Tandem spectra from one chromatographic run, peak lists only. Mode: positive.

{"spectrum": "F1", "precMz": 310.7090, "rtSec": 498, "ms2": [[97.991,7],[231.156,15],[240.165,36],[249.168,17],[287.690,12],[296.701,7],[299.202,100],[299.704,33],[308.211,13],[310.705,8]]}

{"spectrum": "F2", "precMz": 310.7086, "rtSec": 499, "ms2": [[231.159,14],[240.164,37],[249.169,20],[287.694,10],[292.263,12],[299.201,100],[299.701,35],[308.206,31],[308.706,12],[309.129,8]]}

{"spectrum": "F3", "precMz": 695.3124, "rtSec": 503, "ms2": [[504.253,6],[563.265,100],[564.270,29],[695.308,70]]}

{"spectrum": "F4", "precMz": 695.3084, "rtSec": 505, "ms2": [[503.259,8],[504.261,16],[505.255,9],[563.266,100],[564.263,26],[565.286,10],[692.387,6],[693.364,5],[693.483,8],[695.310,67]]}

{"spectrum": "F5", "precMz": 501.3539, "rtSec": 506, "ms2": [[173.135,3],[195.002,3],[327.289,3],[366.682,3],[374.295,3],[377.235,3],[453.087,3],[498.400,3],[499.330,19],[501.355,100]]}

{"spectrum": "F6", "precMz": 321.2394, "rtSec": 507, "ms2": [[135.126,4],[147.024,3],[152.009,3],[250.962,4],[261.133,5],[277.156,4],[290.010,4],[310.812,4],[319.268,4],[321.240,100]]}

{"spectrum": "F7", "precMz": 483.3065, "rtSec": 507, "ms2": [[97.102,8],[98.984,12],[155.010,100],[173.020,16],[203.079,7],[229.048,55],[409.269,11],[410.270,6],[441.370,6],[483.310,50]]}

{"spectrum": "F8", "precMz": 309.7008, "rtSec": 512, "ms2": [[97.992,17],[230.153,14],[239.157,55],[248.163,35],[257.170,19],[295.687,18],[298.192,100],[298.691,44],[307.200,46],[307.699,13]]}

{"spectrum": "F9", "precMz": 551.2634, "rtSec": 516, "ms2": [[339.289,5],[407.225,6],[419.186,4],[435.216,9],[436.234,5],[493.217,5],[496.291,4],[515.285,4],[523.269,12],[551.263,100]]}

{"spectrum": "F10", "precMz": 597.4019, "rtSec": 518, "ms2": [[123.043,54],[140.065,15],[141.018,9],[147.044,20],[403.356,100],[404.365,29],[421.362,19],[427.359,16],[543.375,11],[544.374,11]]}

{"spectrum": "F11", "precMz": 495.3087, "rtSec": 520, "ms2": [[133.064,11],[155.009,59],[229.049,18],[267.269,12],[341.304,100],[343.317,10],[421.282,11],[477.299,11],[492.330,10],[495.308,28]]}

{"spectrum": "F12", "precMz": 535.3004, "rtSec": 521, "ms2": [[104.108,6],[176.991,8],[184.072,28],[195.001,27],[341.302,18],[365.307,7],[367.328,6],[443.253,6],[532.315,9],[535.304,100]]}

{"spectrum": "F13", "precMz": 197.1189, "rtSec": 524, "ms2": [[81.072,42],[86.975,18],[95.087,61],[98.976,34],[109.101,21],[131.002,28],[149.012,100],[161.138,21],[167.023,93],[192.120,19]]}

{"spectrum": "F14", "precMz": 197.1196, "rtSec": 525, "ms2": [[95.083,16],[123.117,21],[130.944,11],[131.000,42],[142.002,11],[148.994,22],[149.012,100],[167.020,39],[185.031,11],[197.122,25]]}

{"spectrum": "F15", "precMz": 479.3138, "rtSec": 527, "ms2": [[123.045,2],[155.000,2],[283.178,3],[327.196,7],[462.333,2],[463.326,2],[477.305,4],[477.364,3],[477.446,2],[479.312,100]]}

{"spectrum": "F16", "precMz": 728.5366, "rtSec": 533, "ms2": [[337.205,9],[374.258,32],[374.760,16],[375.261,5],[377.266,100],[378.269,17],[551.398,18],[551.899,14],[552.399,5]]}

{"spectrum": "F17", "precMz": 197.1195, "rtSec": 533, "ms2": [[81.070,29],[83.090,8],[112.991,11],[116.004,7],[131.002,100],[149.011,97],[167.024,37],[181.162,11],[190.039,11],[197.118,97]]}

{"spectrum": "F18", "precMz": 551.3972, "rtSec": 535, "ms2": [[337.206,15],[338.206,9],[374.258,100],[374.760,45],[375.265,18],[421.206,12],[435.221,9],[451.248,11],[523.269,9],[551.398,11]]}

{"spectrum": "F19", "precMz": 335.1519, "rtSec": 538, "ms2": [[140.985,72],[165.019,62],[170.994,64],[189.005,72],[191.001,65],[201.001,63],[225.043,100],[227.056,87],[243.050,63],[279.085,66]]}

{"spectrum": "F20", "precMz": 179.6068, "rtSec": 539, "ms2": [[85.066,8],[95.087,15],[131.077,8],[151.072,8],[153.093,19],[157.001,8],[158.083,11],[159.100,13],[168.100,100],[177.102,70]]}

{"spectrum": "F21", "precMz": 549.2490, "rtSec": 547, "ms2": [[131.068,8],[405.211,5],[421.237,7],[433.203,8],[447.218,7],[461.198,6],[493.257,9],[521.260,16],[522.257,6],[549.250,100]]}

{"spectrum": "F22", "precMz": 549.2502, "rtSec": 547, "ms2": [[131.069,10],[405.208,7],[419.224,5],[421.238,9],[433.208,7],[447.214,5],[461.199,5],[493.258,5],[521.254,19],[549.248,100]]}

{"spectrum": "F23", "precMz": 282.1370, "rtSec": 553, "ms2": [[209.105,22],[214.099,18],[222.116,41],[229.124,21],[231.119,17],[242.128,18],[243.115,16],[252.124,100],[264.125,36],[282.136,76]]}

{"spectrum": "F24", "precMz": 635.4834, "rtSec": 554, "ms2": [[337.233,11],[338.239,3],[538.514,3],[595.294,2],[633.471,39],[635.485,100]]}

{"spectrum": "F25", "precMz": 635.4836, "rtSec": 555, "ms2": [[337.232,8],[633.469,100],[635.485,62]]}

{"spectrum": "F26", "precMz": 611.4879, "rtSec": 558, "ms2": [[295.229,11],[313.240,10],[475.214,8],[477.230,12],[549.256,9],[550.259,12],[591.255,9],[608.486,10],[609.270,100],[611.489,31]]}

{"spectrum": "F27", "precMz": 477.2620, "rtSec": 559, "ms2": [[95.085,2],[123.046,2],[157.102,2],[166.985,2],[177.053,16],[251.049,3],[349.747,2],[363.169,3],[419.242,3],[477.261,100]]}

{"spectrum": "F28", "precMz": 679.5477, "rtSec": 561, "ms2": [[349.271,100],[350.272,37],[351.277,4],[353.266,66],[354.267,6]]}

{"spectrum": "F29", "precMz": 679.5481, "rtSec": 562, "ms2": [[349.270,100],[350.274,40],[351.271,5],[353.266,51],[354.268,7],[677.496,6]]}

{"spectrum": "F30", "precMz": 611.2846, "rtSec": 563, "ms2": [[367.193,32],[368.197,9],[477.227,6],[478.243,7],[549.255,8],[551.257,6],[593.272,6],[608.255,9],[609.274,54],[611.285,100]]}

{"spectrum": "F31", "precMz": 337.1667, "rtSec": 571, "ms2": [[143.002,10],[169.011,10],[170.994,9],[174.991,10],[184.984,9],[189.005,21],[203.024,11],[225.042,14],[292.264,11],[337.167,100]]}

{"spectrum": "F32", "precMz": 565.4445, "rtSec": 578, "ms2": [[145.086,16],[146.090,1],[281.079,3],[293.207,5],[295.222,5],[544.484,2],[547.347,2],[562.490,8],[563.493,2],[565.443,100]]}

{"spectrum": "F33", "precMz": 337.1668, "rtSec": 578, "ms2": [[131.001,13],[140.989,19],[143.002,14],[169.010,16],[184.983,16],[185.011,28],[189.006,52],[199.000,16],[318.147,14],[337.165,100]]}

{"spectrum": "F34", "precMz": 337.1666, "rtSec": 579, "ms2": [[143.003,41],[169.014,19],[174.990,56],[181.053,22],[189.007,33],[213.039,22],[219.061,16],[267.085,19],[269.102,16],[337.169,100]]}

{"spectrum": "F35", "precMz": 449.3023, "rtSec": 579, "ms2": [[98.983,18],[127.016,14],[155.010,50],[183.012,9],[183.042,100],[199.034,11],[201.053,27],[429.332,10],[447.279,18],[449.297,48]]}

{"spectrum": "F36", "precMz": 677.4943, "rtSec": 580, "ms2": [[337.203,5],[338.213,3],[350.304,11],[537.488,9],[538.487,6],[674.444,4],[674.501,4],[675.411,3],[675.489,9],[677.498,100]]}

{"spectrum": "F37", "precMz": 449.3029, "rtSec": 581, "ms2": [[95.088,8],[98.984,16],[127.015,10],[147.042,10],[155.010,53],[183.041,100],[184.043,9],[201.053,28],[447.278,19],[449.305,60]]}

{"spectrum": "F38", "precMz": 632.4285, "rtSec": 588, "ms2": [[138.069,5],[144.067,5],[147.082,6],[198.050,15],[216.062,100],[417.378,5],[538.520,10],[614.478,5],[629.431,7],[632.422,8]]}

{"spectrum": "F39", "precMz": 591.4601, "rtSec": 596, "ms2": [[433.199,8],[447.217,6],[460.225,11],[461.228,10],[463.251,7],[505.222,6],[507.239,9],[533.252,16],[535.270,18],[591.459,100]]}

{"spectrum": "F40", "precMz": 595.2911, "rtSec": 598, "ms2": [[131.069,13],[188.068,7],[205.097,8],[367.318,14],[389.338,13],[534.256,7],[535.268,10],[592.460,25],[593.274,90],[595.291,100]]}

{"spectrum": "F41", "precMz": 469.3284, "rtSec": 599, "ms2": [[183.043,7],[187.037,60],[205.026,8],[205.099,8],[268.171,8],[363.280,7],[449.303,7],[466.333,9],[467.345,31],[469.330,100]]}

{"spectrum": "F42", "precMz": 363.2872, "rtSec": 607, "ms2": [[127.036,6],[151.098,5],[191.178,5],[201.020,5],[235.166,5],[271.984,5],[286.254,5],[356.254,5],[357.005,6],[363.289,100]]}

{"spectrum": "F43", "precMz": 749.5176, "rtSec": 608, "ms2": [[310.308,2],[363.248,2],[365.264,14],[366.270,6],[407.232,5],[410.163,3],[714.872,3],[746.517,6],[747.551,3],[749.518,100]]}

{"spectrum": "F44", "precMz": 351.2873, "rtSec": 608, "ms2": [[81.071,12],[125.004,6],[172.137,7],[174.992,9],[179.147,8],[184.070,11],[335.073,8],[349.234,9],[349.275,25],[351.286,100]]}

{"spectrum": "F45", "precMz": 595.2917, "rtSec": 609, "ms2": [[461.232,6],[462.242,9],[463.249,8],[507.235,5],[533.252,12],[535.266,24],[536.277,9],[593.214,5],[593.276,39],[595.292,100]]}

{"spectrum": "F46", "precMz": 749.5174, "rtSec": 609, "ms2": [[275.135,2],[363.259,2],[365.264,17],[366.272,2],[407.243,16],[408.242,3],[527.198,2],[746.501,2],[747.493,6],[749.517,100]]}

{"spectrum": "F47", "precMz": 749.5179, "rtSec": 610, "ms2": [[184.070,2],[187.149,2],[338.232,2],[363.245,2],[365.264,13],[366.260,3],[407.237,11],[746.464,2],[747.521,2],[749.518,100]]}

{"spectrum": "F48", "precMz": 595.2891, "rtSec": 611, "ms2": [[297.236,12],[447.198,8],[535.266,34],[536.269,12],[575.472,19],[592.433,9],[593.270,20],[593.376,8],[593.473,10],[595.292,100]]}

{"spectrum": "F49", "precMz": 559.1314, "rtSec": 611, "ms2": [[130.074,5],[223.066,6],[225.039,9],[300.062,5],[373.099,8],[374.101,6],[556.421,5],[557.389,7],[557.445,8],[559.131,100]]}

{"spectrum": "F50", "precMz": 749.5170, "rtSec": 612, "ms2": [[213.163,2],[365.218,2],[365.268,9],[407.239,7],[408.241,3],[411.276,2],[746.436,2],[746.489,3],[747.488,3],[749.519,100]]}

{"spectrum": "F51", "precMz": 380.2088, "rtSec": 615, "ms2": [[142.999,21],[174.990,24],[189.005,48],[203.019,17],[337.168,16],[339.184,36],[341.174,15],[357.191,100],[359.187,23],[378.306,35]]}

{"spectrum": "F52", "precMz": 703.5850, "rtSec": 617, "ms2": [[184.072,19],[363.287,100],[364.291,22],[365.299,5],[703.577,5]]}

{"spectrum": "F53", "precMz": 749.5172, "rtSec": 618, "ms2": [[184.074,2],[337.235,6],[338.238,2],[349.273,2],[350.269,2],[391.278,6],[392.286,3],[435.271,17],[436.275,3],[749.519,100]]}

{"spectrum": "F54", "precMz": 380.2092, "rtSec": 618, "ms2": [[185.006,14],[189.003,46],[203.018,17],[339.180,52],[340.187,14],[341.174,19],[357.194,100],[358.196,15],[359.189,17],[378.301,18]]}

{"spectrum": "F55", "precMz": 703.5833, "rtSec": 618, "ms2": [[184.074,34],[306.278,4],[363.286,100],[364.291,20],[365.292,6],[703.578,9]]}

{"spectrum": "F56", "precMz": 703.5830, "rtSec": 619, "ms2": [[184.073,80],[285.238,8],[306.279,7],[363.285,100],[364.290,20],[700.488,6],[701.422,4],[701.473,5],[703.577,36]]}

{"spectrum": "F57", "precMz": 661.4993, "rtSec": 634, "ms2": [[117.090,6],[186.126,2],[215.143,2],[337.235,40],[338.238,8],[347.254,9],[409.333,2],[658.468,2],[659.482,4],[661.501,100]]}

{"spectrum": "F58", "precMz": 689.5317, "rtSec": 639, "ms2": [[184.072,57],[281.248,35],[299.255,50],[355.262,100],[356.267,28],[373.277,91],[392.297,38],[526.485,28],[687.464,29],[689.532,60]]}

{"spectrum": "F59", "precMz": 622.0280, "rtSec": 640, "ms2": [[455.985,17],[599.299,8],[603.367,7],[618.477,51],[619.367,15],[619.490,22],[620.414,10],[620.456,11],[620.495,12],[622.026,100]]}

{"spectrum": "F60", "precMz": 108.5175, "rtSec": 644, "ms2": [[97.009,26],[98.014,38],[100.009,30],[106.016,100]]}

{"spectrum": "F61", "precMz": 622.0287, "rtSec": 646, "ms2": [[137.065,11],[186.074,8],[188.071,9],[205.201,10],[393.973,12],[619.378,12],[619.446,16],[619.482,13],[620.450,13],[622.030,100]]}

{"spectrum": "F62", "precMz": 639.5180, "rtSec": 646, "ms2": [[93.069,24],[211.172,22],[277.203,21],[327.284,21],[341.273,38],[538.512,22],[565.479,24],[636.516,65],[637.512,23],[639.518,100]]}

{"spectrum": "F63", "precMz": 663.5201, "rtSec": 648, "ms2": [[337.234,8],[338.236,4],[339.295,4],[524.496,4],[566.544,3],[646.441,3],[646.492,2],[660.478,4],[661.500,27],[663.518,100]]}

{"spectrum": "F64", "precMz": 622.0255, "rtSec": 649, "ms2": [[137.058,16],[138.052,11],[146.061,9],[184.073,11],[204.082,10],[417.373,13],[540.007,9],[619.372,12],[619.487,14],[622.029,100]]}

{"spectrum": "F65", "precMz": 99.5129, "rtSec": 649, "ms2": [[88.006,15],[91.013,14],[97.011,100]]}

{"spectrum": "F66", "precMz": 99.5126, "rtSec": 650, "ms2": [[88.006,45],[88.025,22],[89.006,20],[91.888,8],[97.009,100],[98.005,25]]}

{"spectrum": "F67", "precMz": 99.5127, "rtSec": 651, "ms2": [[79.001,20],[88.001,25],[97.009,100],[98.007,37]]}

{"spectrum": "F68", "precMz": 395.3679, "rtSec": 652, "ms2": [[83.085,27],[123.118,18],[139.147,15],[145.999,13],[161.128,19],[187.153,27],[343.210,15],[379.343,16],[393.302,13],[395.366,100]]}

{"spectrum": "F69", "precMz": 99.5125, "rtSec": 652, "ms2": [[80.947,16],[88.007,34],[89.004,37],[97.012,100],[98.007,38]]}

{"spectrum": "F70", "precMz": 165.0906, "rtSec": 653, "ms2": [[123.067,12],[165.091,100]]}

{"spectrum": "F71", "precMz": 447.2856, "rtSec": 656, "ms2": [[115.076,4],[155.010,7],[165.092,7],[183.042,9],[188.042,4],[427.354,11],[428.359,6],[445.237,11],[445.365,4],[447.287,100]]}

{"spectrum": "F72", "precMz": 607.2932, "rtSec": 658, "ms2": [[177.055,5],[445.195,5],[446.203,4],[447.215,5],[459.217,5],[460.219,5],[547.273,14],[548.268,3],[605.476,3],[607.293,100]]}

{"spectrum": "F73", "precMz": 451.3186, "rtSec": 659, "ms2": [[97.099,6],[98.984,15],[123.043,8],[123.118,5],[127.016,7],[155.009,47],[183.041,100],[325.305,6],[448.389,7],[449.314,8]]}

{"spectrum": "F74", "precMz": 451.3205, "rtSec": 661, "ms2": [[98.983,13],[127.015,6],[155.010,52],[155.070,8],[165.089,12],[183.040,100],[184.047,6],[325.310,7],[448.389,7],[449.296,7]]}

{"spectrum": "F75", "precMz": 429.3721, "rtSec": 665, "ms2": [[81.069,21],[83.084,37],[149.131,23],[175.111,24],[226.089,21],[373.301,21],[411.357,55],[427.270,35],[427.347,38],[429.369,100]]}

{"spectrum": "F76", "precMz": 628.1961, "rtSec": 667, "ms2": [[87.045,13],[223.062,34],[225.042,46],[285.010,26],[297.085,14],[299.059,22],[355.069,55],[371.100,100],[372.100,27],[373.103,15]]}

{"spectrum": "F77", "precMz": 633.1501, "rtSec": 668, "ms2": [[81.032,16],[87.042,26],[188.109,14],[200.118,17],[293.110,13],[301.059,12],[371.095,21],[631.450,24],[631.475,25],[633.145,100]]}

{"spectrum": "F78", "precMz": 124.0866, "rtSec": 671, "ms2": [[115.962,14],[116.972,9],[124.089,100]]}

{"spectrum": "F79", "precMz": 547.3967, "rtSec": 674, "ms2": [[135.121,3],[147.064,3],[382.102,2],[389.202,3],[421.329,51],[422.326,8],[473.365,2],[536.987,3],[545.376,6],[547.395,100]]}

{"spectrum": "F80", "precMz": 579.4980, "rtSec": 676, "ms2": [[95.086,10],[109.100,11],[123.118,7],[131.084,8],[184.071,11],[191.139,8],[261.224,14],[577.365,8],[577.486,9],[579.500,100]]}

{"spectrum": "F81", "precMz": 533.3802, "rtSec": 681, "ms2": [[145.027,10],[149.057,4],[177.054,100],[178.058,14]]}

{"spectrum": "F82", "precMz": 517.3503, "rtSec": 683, "ms2": [[135.116,3],[184.073,2],[198.093,2],[473.351,3],[481.222,2],[514.400,3],[515.304,2],[515.381,2],[515.441,2],[517.351,100]]}

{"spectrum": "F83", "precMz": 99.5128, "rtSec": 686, "ms2": [[89.002,9],[92.954,27],[94.947,8],[97.011,100],[98.003,27]]}

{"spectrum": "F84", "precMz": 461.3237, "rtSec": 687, "ms2": [[92.061,4],[105.073,3],[123.047,4],[189.161,4],[417.339,14],[418.336,3],[420.356,4],[425.344,4],[459.369,4],[461.325,100]]}

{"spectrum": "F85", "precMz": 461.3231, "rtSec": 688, "ms2": [[105.069,15],[147.116,28],[171.129,17],[259.144,17],[308.168,19],[417.333,31],[418.333,16],[459.344,16],[459.748,15],[461.328,100]]}

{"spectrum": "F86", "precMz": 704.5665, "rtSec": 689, "ms2": [[184.073,79],[252.268,11],[270.280,22],[506.493,23],[524.501,74],[525.511,21],[542.515,100],[543.519,26],[701.549,12],[704.563,12]]}

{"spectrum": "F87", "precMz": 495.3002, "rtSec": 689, "ms2": [[82.075,9],[139.074,8],[337.281,15],[446.365,11],[492.367,21],[492.427,23],[493.380,9],[493.416,9],[493.543,14],[495.296,100]]}

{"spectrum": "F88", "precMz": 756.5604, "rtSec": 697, "ms2": [[184.074,23],[207.120,3],[306.277,4],[485.323,3],[485.362,5],[754.048,3],[754.477,6],[754.576,5],[754.963,3],[756.566,100]]}

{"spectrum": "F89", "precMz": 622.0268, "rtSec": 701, "ms2": [[261.215,13],[325.241,11],[325.278,21],[326.295,11],[618.413,12],[619.376,24],[619.421,15],[619.487,19],[620.494,19],[622.033,100]]}

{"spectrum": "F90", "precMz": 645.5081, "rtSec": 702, "ms2": [[216.136,14],[217.142,8],[347.254,9],[404.225,10],[472.286,10],[624.439,26],[625.446,10],[642.456,25],[643.459,15],[645.503,100]]}

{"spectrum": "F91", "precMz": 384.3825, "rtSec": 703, "ms2": [[97.104,18],[109.110,14],[145.049,13],[146.048,15],[159.075,12],[195.099,14],[216.884,12],[225.164,14],[338.337,18],[384.387,100]]}

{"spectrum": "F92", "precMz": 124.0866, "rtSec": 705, "ms2": [[115.966,6],[124.087,100]]}

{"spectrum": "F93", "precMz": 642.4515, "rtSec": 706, "ms2": [[321.238,43],[347.255,100],[349.169,29],[364.192,25],[404.224,40],[472.288,52],[609.418,22],[624.441,67],[625.449,32],[642.452,58]]}

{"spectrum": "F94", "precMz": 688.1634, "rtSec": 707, "ms2": [[225.041,81],[299.061,70],[400.990,52],[415.037,56],[418.992,100],[489.056,47],[505.083,66],[653.123,71],[686.505,46],[688.169,60]]}

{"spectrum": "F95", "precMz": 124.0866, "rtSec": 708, "ms2": [[115.964,8],[124.086,100]]}

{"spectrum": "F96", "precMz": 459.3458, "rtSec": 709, "ms2": [[149.135,4],[198.986,3],[315.108,3],[342.249,3],[359.175,3],[403.819,3],[445.362,3],[455.299,3],[457.326,35],[459.344,100]]}

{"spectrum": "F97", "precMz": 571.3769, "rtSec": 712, "ms2": [[295.094,5],[300.287,7],[311.282,5],[433.240,9],[434.235,13],[527.398,5],[568.433,6],[568.575,16],[569.436,5],[571.377,100]]}

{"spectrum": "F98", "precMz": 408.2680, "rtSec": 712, "ms2": [[139.043,8],[145.106,7],[387.656,6],[387.756,100],[388.198,7],[388.254,24],[388.759,18],[396.759,16],[397.114,8],[397.257,12]]}

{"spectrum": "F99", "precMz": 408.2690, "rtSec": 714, "ms2": [[139.036,16],[144.980,17],[252.048,16],[351.317,14],[386.749,19],[387.758,100],[388.264,49],[388.751,44],[389.256,51],[396.748,27]]}

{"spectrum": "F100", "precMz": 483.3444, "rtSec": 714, "ms2": [[122.106,4],[218.052,5],[437.338,4],[441.288,6],[468.329,4],[469.319,5],[470.318,3],[481.248,4],[481.367,6],[483.343,100]]}

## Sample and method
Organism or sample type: Mus musculus
Acquired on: maXis
Material: feces
Treatment: poly I:C, Streptococcus
Dataset: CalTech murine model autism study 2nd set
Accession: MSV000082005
